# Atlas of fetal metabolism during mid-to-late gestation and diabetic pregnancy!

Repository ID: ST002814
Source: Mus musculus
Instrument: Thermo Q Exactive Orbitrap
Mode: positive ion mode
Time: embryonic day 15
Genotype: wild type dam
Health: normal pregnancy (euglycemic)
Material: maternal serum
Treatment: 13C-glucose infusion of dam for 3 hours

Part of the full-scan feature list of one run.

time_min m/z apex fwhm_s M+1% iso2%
13.77 177.054 7.3e3 182 - -
13.77 342.201 6.6e3 95 - -
13.77 198.149 5.7e3 147 - -
13.77 134.081 5.4e3 63 - -
13.77 186.123 4.8e3 24 - -
13.84 212.128 3.6e4 94 - -
13.84 145.097 7.1e3 179 - -
13.89 337.898 1.4e5 25 - -
13.89 354.924 9.1e4 25 - -
13.89 342.853 4.0e4 25 - -
13.89 359.880 3.8e4 28 - -
13.89 364.835 3.0e4 28 - -
13.89 386.817 1.1e4 21 - -
13.89 466.976 1.0e4 21 - -
13.89 244.190 9.7e3 186 - -
13.89 488.958 7.9e3 14 - -
13.89 104.082 5.4e3 56 - -
13.89 331.001 4.6e3 17 - -
13.95 257.168 8.5e3 196 - -
13.95 120.102 8.2e3 137 - -
13.95 230.990 7.4e3 84 - -
13.95 172.169 6.0e3 46 - -
14.01 212.059 3.9e4 63 - -
14.01 198.943 1.3e4 171 - -
14.01 147.067 9.6e3 42 - -
14.01 129.066 5.9e3 105 - -
14.01 192.167 4.6e3 38 - -
14.07 194.117 5.7e4 373 - -
14.07 212.084 3.2e4 233 - -
14.07 106.086 1.3e4 270 - -
14.07 173.117 9.2e3 199 - -
14.13 257.152 1.9e4 140 - -
14.13 285.068 6.5e3 28 - -
14.13 274.175 6.1e3 59 - -
14.13 385.027 5.8e3 14 - -
14.13 150.026 5.7e3 21 - -
14.13 138.055 5.4e3 17 - -
14.18 212.136 1.1e4 98 - -
14.18 277.094 7.4e3 155 - -
14.18 115.095 6.4e3 179 - -
14.18 481.015 6.2e3 56 - -
14.18 124.039 5.5e3 60 - -
14.18 160.060 4.7e3 25 - -
14.24 147.094 1.5e4 42 - -
14.24 147.133 1.5e4 39 - -
14.24 212.053 1.2e4 77 - -
14.24 309.164 7.2e3 119 - -
14.24 95.061 5.4e3 123 - -
14.30 212.072 9.4e3 21 - -
14.36 212.086 2.9e4 182 - -
14.36 212.080 1.1e4 32 - -
14.36 171.088 7.2e3 56 - -
14.36 118.051 6.8e3 84 - -
14.36 89.071 6.6e3 175 - -
14.36 274.273 5.3e3 39 - -
14.42 212.062 3.5e4 63 - -
14.42 150.112 1.1e4 277 - -
14.42 148.096 8.2e3 189 - -
14.42 414.876 6.7e3 66 - -
14.42 104.043 6.6e3 60 - -
14.42 177.086 6.4e3 56 - -
14.42 235.117 5.8e3 109 - -
14.42 117.139 5.3e3 172 - -
14.42 187.107 4.4e3 28 - -
14.48 199.997 6.2e3 74 - -
14.48 262.143 6.2e3 169 - -
14.48 118.120 5.7e3 95 - -
14.48 104.099 5.3e3 81 - -
14.54 212.130 4.2e4 67 - -
14.54 141.113 1.4e4 277 - -
14.54 139.075 5.3e3 24 - -
14.54 541.041 5.2e3 17 - -
14.54 186.123 4.7e3 49 - -
14.60 122.081 4.1e4 229 - -
14.60 220.925 2.9e4 175 - -
14.60 158.922 1.1e4 189 - -
14.60 354.035 9.9e3 172 - -
14.60 275.977 9.4e3 119 - -
14.60 200.128 6.5e3 179 - -
14.60 127.112 6.5e3 88 - -
14.60 198.112 5.9e3 35 - -
14.60 135.080 5.6e3 151 - -
14.65 196.080 8.6e3 199 - -
14.65 165.113 5.9e3 17 - -
14.65 355.944 5.7e3 84 - -
14.65 138.055 5.0e3 98 - -
14.71 105.074 2.0e4 242 - -
14.71 195.065 5.7e3 45 - -
14.71 150.076 5.7e3 95 - -
14.71 253.179 5.6e3 31 - -
14.77 250.993 3.9e4 130 - -
14.77 212.177 3.7e4 59 - -
14.77 175.181 1.9e4 28 - -
14.77 155.990 6.1e3 109 - -
14.77 427.931 6.0e3 63 - -
14.77 229.154 5.5e3 60 - -
14.82 274.993 3.4e4 116 - -
14.82 251.977 2.6e4 130 - -
14.82 233.967 2.0e4 109 - -
14.82 311.944 1.5e4 81 - -
14.82 212.080 1.3e4 38 - -
14.82 352.970 9.1e3 102 - -
14.82 194.098 7.2e3 77 - -
14.82 162.112 7.0e3 172 - -
14.82 157.086 6.7e3 151 - -
14.82 376.936 6.6e3 67 - -
14.82 189.113 6.4e3 67 - -
14.82 275.943 6.2e3 70 - -
14.82 104.082 6.0e3 67 - -
14.82 377.924 5.9e3 91 - -
14.82 154.086 5.8e3 17 - -
14.82 347.965 5.5e3 53 - -
14.82 264.158 4.9e3 35 - -
14.82 298.959 4.9e3 60 - -
14.82 335.944 4.9e3 32 - -
14.89 212.014 3.6e4 56 - -
14.89 370.981 2.4e4 109 - -
14.89 373.944 2.1e4 102 - -
14.89 117.070 9.7e3 219 - -
14.89 175.127 9.6e3 38 - -
14.89 280.983 9.3e3 130 - -
14.89 199.980 8.7e3 123 - -
14.89 308.999 6.8e3 60 - -
14.89 141.127 6.0e3 158 - -
14.89 166.097 5.8e3 53 - -
14.89 151.086 5.5e3 24 - -
14.89 313.933 5.4e3 67 - -
14.89 496.869 5.3e3 60 - -
14.89 187.096 5.2e3 60 - -
14.89 390.011 5.1e3 24 - -
14.89 180.002 4.7e3 63 - -
14.89 216.123 4.7e3 63 - -
14.94 331.943 7.4e3 116 - -
14.94 84.045 5.7e3 102 - -
15.00 212.127 3.7e4 84 - -
15.00 452.879 2.4e4 102 - -
15.00 162.076 2.1e4 348 - -
15.00 257.967 1.1e4 119 - -
15.00 545.997 1.0e4 109 - -
15.00 390.876 8.4e3 91 - -
15.00 218.936 7.8e3 148 - -
15.00 334.960 6.3e3 66 - -
15.00 278.902 6.2e3 91 - -
15.06 197.016 7.7e4 133 - -
15.06 346.981 4.3e4 102 17 -
15.06 375.936 3.7e4 112 - -
15.06 261.120 3.5e4 198 - -
15.06 277.957 1.5e4 119 - -
15.06 432.886 1.5e4 105 - -
15.06 212.116 1.0e4 35 - -
15.06 313.954 8.5e3 102 - -
15.06 157.097 8.0e3 196 - -
15.06 352.920 6.7e3 84 - -
15.06 450.009 5.9e3 91 - -
15.06 226.097 5.4e3 49 - -
15.06 200.164 4.8e3 35 - -
15.12 351.936 5.5e4 106 15 -
15.12 378.899 2.9e4 112 17 -
15.12 173.017 1.7e4 126 - -
15.12 269.004 1.4e4 105 - -
15.12 256.983 1.4e4 119 - -
15.12 454.868 1.3e4 116 - -
15.18 198.000 3.7e4 137 - -
15.18 216.047 1.1e4 133 - -
15.18 140.959 9.1e3 154 - -
15.18 156.002 5.6e3 74 - -
15.18 134.081 5.0e3 70 - -
15.18 300.201 4.7e3 25 - -
15.24 174.001 2.0e4 130 - -
15.24 294.024 1.1e4 130 - -
15.24 419.891 6.7e3 77 - -
15.24 223.979 6.4e3 95 - -
15.24 189.123 5.2e3 87 - -
15.24 91.054 4.8e3 105 - -
15.29 193.094 7.9e4 119 - -
15.29 209.068 4.1e4 98 - -
15.29 212.081 1.2e4 67 - -
15.29 476.851 9.3e3 74 - -
15.29 102.013 7.3e3 112 - -
15.29 180.101 5.4e3 46 - -
15.29 275.956 4.9e3 35 - -
15.35 297.959 4.7e4 123 - -
15.35 240.047 1.0e4 126 - -
15.35 208.089 7.1e3 63 - -
15.35 289.933 6.2e3 70 - -
15.35 212.068 5.2e3 49 - -
15.35 394.967 4.6e3 21 - -
15.41 142.948 9.5e4 196 - -
15.41 273.959 6.0e4 116 - -
15.41 126.052 2.2e4 60 - -
15.41 274.943 2.1e4 119 - -
15.41 203.052 2.0e4 95 - -
15.41 196.966 1.4e4 81 - -
15.41 162.070 1.3e4 154 - -
15.41 221.016 1.2e4 133 - -
15.41 434.866 8.0e3 88 - -
15.41 538.838 7.8e3 70 - -
15.41 113.096 7.0e3 182 - -
15.41 344.891 6.1e3 42 - -
15.41 155.143 5.9e3 74 - -
